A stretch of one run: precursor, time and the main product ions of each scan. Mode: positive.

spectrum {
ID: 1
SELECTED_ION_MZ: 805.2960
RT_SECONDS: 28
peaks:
182.0760,6
183.0645,6
183.1005,4
503.1407,5
644.0165,5
805.2941,100
}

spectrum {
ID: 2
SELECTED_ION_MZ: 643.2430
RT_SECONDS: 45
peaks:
463.1705,14
464.1736,5
602.0214,10
643.2416,100
}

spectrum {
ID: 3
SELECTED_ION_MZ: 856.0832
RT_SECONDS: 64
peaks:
233.0794,15
233.1159,4
235.0566,100
236.0607,8
237.0702,5
644.0098,34
645.0151,4
}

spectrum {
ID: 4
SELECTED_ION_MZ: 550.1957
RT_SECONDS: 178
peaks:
139.0355,6
140.0687,11
151.0361,18
181.0503,5
183.0554,4
211.0518,5
240.0726,13
303.0863,100
304.0894,15
305.0976,6
550.1918,7
}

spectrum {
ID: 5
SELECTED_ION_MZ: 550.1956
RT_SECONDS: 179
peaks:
123.0441,3
139.0367,3
151.0392,13
152.0404,2
181.0482,3
193.0497,4
217.0822,3
240.0750,4
249.1156,3
269.0947,4
285.0774,4
303.0853,100
304.0891,16
305.0953,3
350.1212,4
}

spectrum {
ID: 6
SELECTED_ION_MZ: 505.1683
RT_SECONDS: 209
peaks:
181.0522,7
281.1360,4
309.0714,3
373.1257,4
490.1467,8
505.1691,100
}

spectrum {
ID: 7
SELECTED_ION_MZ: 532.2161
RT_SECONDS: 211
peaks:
140.0662,5
151.0382,4
231.0607,6
265.0819,5
275.0911,11
293.0812,5
297.1151,4
325.1031,6
342.1136,5
427.1464,5
473.1447,100
474.1462,19
475.1472,4
532.2212,6
}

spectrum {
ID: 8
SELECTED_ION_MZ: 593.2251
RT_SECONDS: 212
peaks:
205.0488,38
267.1246,24
285.1309,78
286.1367,26
303.0838,22
309.1328,20
331.1020,23
349.1104,97
431.1667,100
432.1731,38
447.1818,53
448.1843,34
591.1766,28
}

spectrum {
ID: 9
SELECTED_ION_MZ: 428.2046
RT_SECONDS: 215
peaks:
86.0959,9
104.1079,15
107.0489,3
124.9982,6
125.0941,2
140.0682,3
153.0886,3
166.0598,3
184.0727,100
185.0748,8
213.0443,2
233.1113,3
245.1372,6
246.1415,2
258.1056,4
410.1913,5
425.2108,3
428.2042,13
}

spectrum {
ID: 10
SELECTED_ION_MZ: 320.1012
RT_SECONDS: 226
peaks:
98.9744,5
124.0747,30
136.0750,36
164.0697,100
165.0691,8
166.0871,4
167.0723,14
181.0501,11
182.0818,11
185.0499,5
193.0868,7
305.1369,5
}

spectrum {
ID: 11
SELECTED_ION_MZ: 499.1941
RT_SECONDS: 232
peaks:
181.0521,12
182.0512,5
209.0402,4
249.1101,5
293.0869,4
306.1406,5
496.2636,4
497.1767,10
497.2641,10
499.1929,100
}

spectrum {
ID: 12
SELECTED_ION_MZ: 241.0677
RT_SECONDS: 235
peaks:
82.0527,17
83.0586,5
95.0602,16
96.0700,7
109.0753,4
125.0977,4
173.0337,3
193.1694,34
194.1724,5
221.1649,100
222.1667,16
239.1732,11
}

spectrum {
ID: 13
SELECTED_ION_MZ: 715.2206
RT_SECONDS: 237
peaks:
140.0685,2
175.0349,9
181.0549,2
205.0462,7
365.0903,2
373.1279,4
515.1648,2
517.1268,2
521.1766,2
644.0137,2
715.2216,100
}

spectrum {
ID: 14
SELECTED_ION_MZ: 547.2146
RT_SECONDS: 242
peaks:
140.0734,4
167.0700,11
181.0479,5
205.0458,4
263.0802,4
285.1301,100
286.1340,12
287.1360,5
291.1158,4
319.1077,5
429.1503,4
532.2706,22
533.2762,7
545.2491,4
547.2172,22
}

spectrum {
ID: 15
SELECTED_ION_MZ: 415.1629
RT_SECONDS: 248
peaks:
145.0654,3
153.0201,8
167.0705,7
171.0338,4
173.0584,16
180.0802,2
181.0459,5
181.0904,2
190.0619,4
191.0402,3
203.0719,3
204.0758,3
204.9801,4
205.0876,5
207.0582,4
209.0484,29
210.0509,3
215.0659,3
217.0855,11
227.0582,65
228.0631,10
233.0758,4
245.0690,100
246.0710,13
247.0645,4
263.0789,49
264.0847,7
265.0795,3
281.0868,3
330.1162,2
413.2144,6
415.1608,9
}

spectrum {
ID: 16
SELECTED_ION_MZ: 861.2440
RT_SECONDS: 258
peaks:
337.1259,5
519.1512,23
520.1398,9
545.2322,5
549.1572,18
571.1372,6
592.1907,4
619.2363,6
644.0139,5
859.3420,5
861.2435,100
}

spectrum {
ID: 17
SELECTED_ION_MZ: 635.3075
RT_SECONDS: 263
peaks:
148.0752,3
155.0701,2
166.0859,4
181.0484,28
182.0532,14
194.0803,3
238.0666,2
301.1516,8
319.1663,7
343.1667,100
344.1701,18
345.1784,5
466.2305,3
467.2392,5
468.2370,4
510.2192,7
511.2236,3
512.2303,3
633.2691,3
633.3373,22
635.3021,17
}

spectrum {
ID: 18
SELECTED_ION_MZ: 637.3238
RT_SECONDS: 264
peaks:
343.1650,36
344.1725,100
345.1761,20
346.1774,3
468.2498,2
469.2576,18
470.2600,6
512.2401,14
513.2400,4
633.8401,3
634.3363,2
637.3226,46
}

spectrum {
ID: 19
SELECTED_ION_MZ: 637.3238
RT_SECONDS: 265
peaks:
343.1653,37
344.1725,100
345.1746,23
346.1779,4
469.2585,15
470.2614,6
512.2384,10
513.2422,3
633.8399,3
634.3438,2
637.3231,33
}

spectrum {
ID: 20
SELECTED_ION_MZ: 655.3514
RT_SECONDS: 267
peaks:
85.0284,4
89.0578,3
124.0765,3
133.0849,6
155.0675,3
167.0648,3
181.0503,7
205.0487,18
273.2172,3
333.0696,3
412.3245,3
427.1419,5
437.2448,3
443.2110,3
459.1639,4
652.3427,11
652.8397,7
653.2269,4
653.3051,4
653.3739,6
655.3513,100
}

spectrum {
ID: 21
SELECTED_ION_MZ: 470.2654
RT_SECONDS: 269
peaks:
83.0860,2
110.0712,5
126.0895,2
140.0690,6
152.0695,3
156.0742,9
166.0860,18
178.0846,3
180.1021,5
267.1523,2
285.1600,5
344.1705,4
345.1809,100
346.1845,23
347.1877,4
467.2597,11
468.2659,6
468.3044,5
470.2654,31
}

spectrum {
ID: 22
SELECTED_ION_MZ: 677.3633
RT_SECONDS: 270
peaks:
89.0605,4
133.0865,8
140.0724,5
177.1111,8
181.0465,5
182.0522,6
235.0942,4
287.1469,5
333.0696,8
351.1736,4
351.2186,7
355.0437,4
363.1764,4
365.1993,6
367.2048,4
525.2805,4
674.3539,11
674.8517,8
675.2337,7
677.3636,100
}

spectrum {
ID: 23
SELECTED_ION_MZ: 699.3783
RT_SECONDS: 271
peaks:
133.0855,9
181.0480,23
205.0462,7
275.1772,5
323.1453,8
343.1641,6
351.2141,4
375.1859,7
377.1505,7
379.1594,4
383.2021,5
481.2595,5
546.1084,4
696.2751,4
696.3641,15
696.4322,3
696.8720,9
697.2425,27
697.3612,9
699.3779,100
}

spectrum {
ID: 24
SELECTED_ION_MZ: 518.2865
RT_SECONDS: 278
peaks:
111.0795,4
140.0671,5
157.0983,4
161.0623,4
183.1051,4
271.1431,4
271.2094,4
373.0916,5
384.1692,4
398.3430,100
399.3452,43
400.3482,4
518.2922,59
}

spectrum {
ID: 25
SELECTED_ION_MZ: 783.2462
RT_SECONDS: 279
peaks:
107.0491,2
181.0504,4
317.1118,2
365.0862,9
425.1196,3
437.2494,2
440.1423,4
441.1528,4
618.2604,2
633.2297,4
781.3777,2
783.2481,100
}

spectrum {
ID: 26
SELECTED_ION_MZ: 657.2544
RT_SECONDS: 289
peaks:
107.0480,5
131.0495,5
149.0582,4
153.0546,4
155.0714,5
157.0658,5
177.0887,4
181.0487,100
182.0547,11
184.0735,38
185.0791,5
199.0572,4
224.0939,4
235.1376,4
301.1479,7
303.1683,4
343.1020,8
359.1170,4
373.1331,5
385.1334,4
412.3142,4
415.1392,4
424.1295,4
467.2401,5
536.9900,4
654.3307,7
654.3787,9
655.2336,5
655.3193,5
655.3608,9
}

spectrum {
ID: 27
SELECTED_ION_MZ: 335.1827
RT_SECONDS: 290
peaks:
119.0882,6
149.0979,4
193.0478,4
227.0543,4
247.0749,5
335.1813,100
}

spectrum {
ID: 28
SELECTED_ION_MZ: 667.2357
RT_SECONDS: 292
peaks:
140.0680,3
151.0367,3
181.0521,6
191.0721,3
205.0463,5
249.0745,3
351.1711,3
440.1476,32
441.1436,6
442.1545,4
453.2804,3
458.1479,4
498.2587,3
512.2672,4
622.0312,27
623.0460,3
665.3378,7
665.4039,3
667.2360,100
}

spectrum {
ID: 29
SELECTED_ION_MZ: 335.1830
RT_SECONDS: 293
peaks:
84.9590,4
105.0723,3
145.1002,4
333.1320,3
335.1817,100
}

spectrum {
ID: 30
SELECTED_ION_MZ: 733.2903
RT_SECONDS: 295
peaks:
171.1027,2
186.0335,3
191.0726,3
343.1123,3
373.0958,5
532.1586,4
562.2416,3
627.2741,3
645.2653,3
733.2899,100
}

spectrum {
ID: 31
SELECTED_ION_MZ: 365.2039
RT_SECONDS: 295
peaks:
93.0690,6
96.0441,4
106.0642,5
110.0616,5
124.0745,10
134.0601,4
135.0664,13
136.0735,15
138.0910,10
148.0750,76
149.0793,5
159.0807,4
166.0859,100
167.0861,9
176.0698,5
184.1346,5
194.0809,26
203.1557,4
215.1143,4
231.1498,27
238.1079,5
240.1210,4
257.1316,5
258.1498,6
259.1461,12
273.1608,12
363.1789,5
363.2133,6
}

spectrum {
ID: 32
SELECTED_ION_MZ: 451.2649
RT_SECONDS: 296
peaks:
100.0773,2
128.0711,5
255.2101,5
273.2239,4
335.1808,2
406.3063,3
430.3316,100
431.3343,46
432.3376,6
449.2480,15
451.2652,21
}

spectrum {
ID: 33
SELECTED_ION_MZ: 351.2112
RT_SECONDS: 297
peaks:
83.0493,5
93.0683,6
143.0872,7
145.0662,4
149.0952,5
169.1031,7
191.0316,4
211.1461,6
224.1261,7
249.1471,4
285.1285,5
349.1970,14
351.2133,100
}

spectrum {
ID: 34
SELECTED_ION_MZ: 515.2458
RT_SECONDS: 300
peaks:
107.0832,6
119.0494,5
140.0673,8
165.0578,5
175.1112,5
223.0944,5
223.1415,5
267.1180,8
287.0792,5
293.1735,5
331.1245,5
332.1359,5
345.1443,9
387.2218,6
389.1703,9
453.2502,26
454.2460,6
469.2368,5
512.2965,8
513.2104,10
513.2506,9
515.2456,100
}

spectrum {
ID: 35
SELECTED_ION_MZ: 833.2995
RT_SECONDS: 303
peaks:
167.0682,7
175.0348,16
176.0387,6
205.0462,23
207.0645,9
351.1288,4
416.1414,4
417.1567,8
421.1341,4
429.1606,5
439.1203,4
453.1558,6
637.2260,4
831.2820,40
831.4368,5
833.2974,100
}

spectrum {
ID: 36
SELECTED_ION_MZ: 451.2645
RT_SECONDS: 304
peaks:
110.0723,8
137.0593,4
149.0932,4
149.1312,4
156.0810,6
161.1331,11
191.1033,10
196.1017,5
199.1467,4
225.1086,6
233.1598,4
237.1601,4
249.1091,6
251.1255,9
259.0669,5
267.1649,4
273.2188,12
309.1317,5
335.1805,19
336.1931,6
391.2049,5
393.2297,5
394.2342,4
405.2301,5
406.3052,8
415.2157,5
430.3318,25
431.3327,11
432.3333,7
433.2539,4
434.2661,5
435.2416,4
435.2720,5
449.2177,27
449.2496,90
451.2663,100
}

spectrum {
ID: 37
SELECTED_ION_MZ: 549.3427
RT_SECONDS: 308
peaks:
299.1750,100
300.1819,100
301.1879,35
302.1919,5
422.2425,3
423.2484,5
424.2599,26
425.2655,21
426.2736,16
427.2786,4
547.3262,10
549.3423,40
}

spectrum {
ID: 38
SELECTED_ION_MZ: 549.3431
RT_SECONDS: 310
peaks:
299.1749,87
300.1816,100
301.1850,19
302.1901,3
422.2435,3
423.2519,3
424.2589,10
425.2658,15
426.2715,7
547.3268,8
549.3423,24
}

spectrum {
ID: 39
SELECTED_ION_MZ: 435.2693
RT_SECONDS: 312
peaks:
97.1039,3
111.0828,3
125.0938,4
144.0431,8
146.0264,5
147.1186,3
159.0795,3
171.1033,7
191.0677,3
193.1167,4
213.1106,3
231.1252,3
245.1416,6
279.0874,3
314.1433,3
314.1931,3
319.1536,19
320.1537,4
335.1875,3
361.1611,3
377.1920,8
378.1909,3
414.2296,3
414.3434,3
417.2296,4
417.2570,7
432.2127,3
433.2241,21
433.2496,19
433.3641,3
435.2696,100
}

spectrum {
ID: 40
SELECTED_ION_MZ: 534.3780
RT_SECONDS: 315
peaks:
107.0483,11
125.0933,12
133.0989,15
149.0932,16
161.0936,18
163.0759,11
165.0884,17
171.1154,11
177.0882,11
178.1230,11
179.1120,12
209.1129,11
233.1565,11
251.1248,16
275.1284,12
291.1709,11
299.2339,47
309.1733,12
317.2444,26
319.1452,13
387.1988,11
393.2148,18
417.2151,14
419.2179,11
427.3160,24
456.3478,41
474.3599,100
475.3582,45
516.3749,29
517.2778,15
517.3146,24
531.2562,30
531.3686,11
532.2930,14
534.3759,38
}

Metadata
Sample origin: Homo sapiens
Acquired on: maXis
Preparation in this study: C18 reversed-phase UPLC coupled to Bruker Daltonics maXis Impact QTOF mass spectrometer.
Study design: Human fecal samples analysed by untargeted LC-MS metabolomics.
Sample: material: feces; method: C18 reversed-phase UPLC, Bruker maXis Impact QTOF
Study: ONR - Human- QTOF
